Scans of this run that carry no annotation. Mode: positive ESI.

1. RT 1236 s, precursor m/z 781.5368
175.1089 1
176.1170 1
244.1796 1
257.0779 2
272.1007 1
781.5357 100

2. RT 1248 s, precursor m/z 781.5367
218.0553 1
272.1010 2
424.2223 1
781.5355 100

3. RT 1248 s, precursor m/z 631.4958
324.2077 4
362.1877 7
418.2499 36
419.2543 8
474.3138 94
475.3171 34
530.3752 27
531.3818 7
586.4368 100
587.4403 50
588.4451 7
631.4947 5

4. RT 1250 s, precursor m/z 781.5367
257.0782 2
272.1035 2
781.5374 100

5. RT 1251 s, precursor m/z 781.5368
257.0797 2
272.1027 2
781.5367 100

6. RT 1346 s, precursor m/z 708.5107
439.2036 25
440.2077 6
495.2653 100
496.2693 32
551.3282 46
552.3314 16
607.3916 13
608.3958 5
663.4528 42
664.4565 19
665.4590 4
708.5097 62

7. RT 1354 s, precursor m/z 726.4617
685.4358 100
686.4395 47
687.4396 12

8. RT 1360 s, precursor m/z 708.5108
439.2026 26
440.2055 6
495.2652 100
496.2684 32
551.3271 43
552.3320 16
607.3896 10
608.3925 4
663.4521 37
664.4555 17
708.5099 54

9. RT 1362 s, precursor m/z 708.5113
383.1402 4
439.2031 26
440.2047 6
495.2649 100
496.2687 32
497.2719 5
551.3278 45
552.3311 18
607.3903 13
608.3942 5
663.4512 44
664.4553 19
665.4605 4
708.5095 62

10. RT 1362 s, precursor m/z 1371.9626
607.3900 8
608.3954 4
663.4520 61
664.4562 26
665.4594 6
708.5096 100
709.5132 50
710.5154 12
1371.9563 5

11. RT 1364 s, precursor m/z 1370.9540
607.3918 10
608.3945 4
663.4527 61
664.4571 24
665.4611 6
708.5110 100
709.5148 45
710.5187 9
1370.9622 6

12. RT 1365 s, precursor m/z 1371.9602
607.3907 9
608.3963 5
663.4542 54
664.4578 24
665.4599 5
708.5123 100
709.5153 46
710.5158 10
1371.9629 5

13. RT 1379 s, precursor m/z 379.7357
95.0857 4
118.9210 10
136.9311 100
154.9411 31
161.9624 4
170.9137 9
172.9525 6
174.9462 5
180.9097 5
192.9573 49
195.9458 9
204.9580 4
208.9285 7
210.9677 32
213.9561 18
226.9403 18
228.9788 9
295.1954 5

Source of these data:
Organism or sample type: Burkholderia
Acquired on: impact
Preparation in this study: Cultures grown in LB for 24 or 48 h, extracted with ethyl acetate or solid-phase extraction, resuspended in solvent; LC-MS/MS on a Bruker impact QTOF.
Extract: ethyl acetate
Medium: LB
Time: 48 h
Dataset: Burkholderia trimethoprim LB
MassIVE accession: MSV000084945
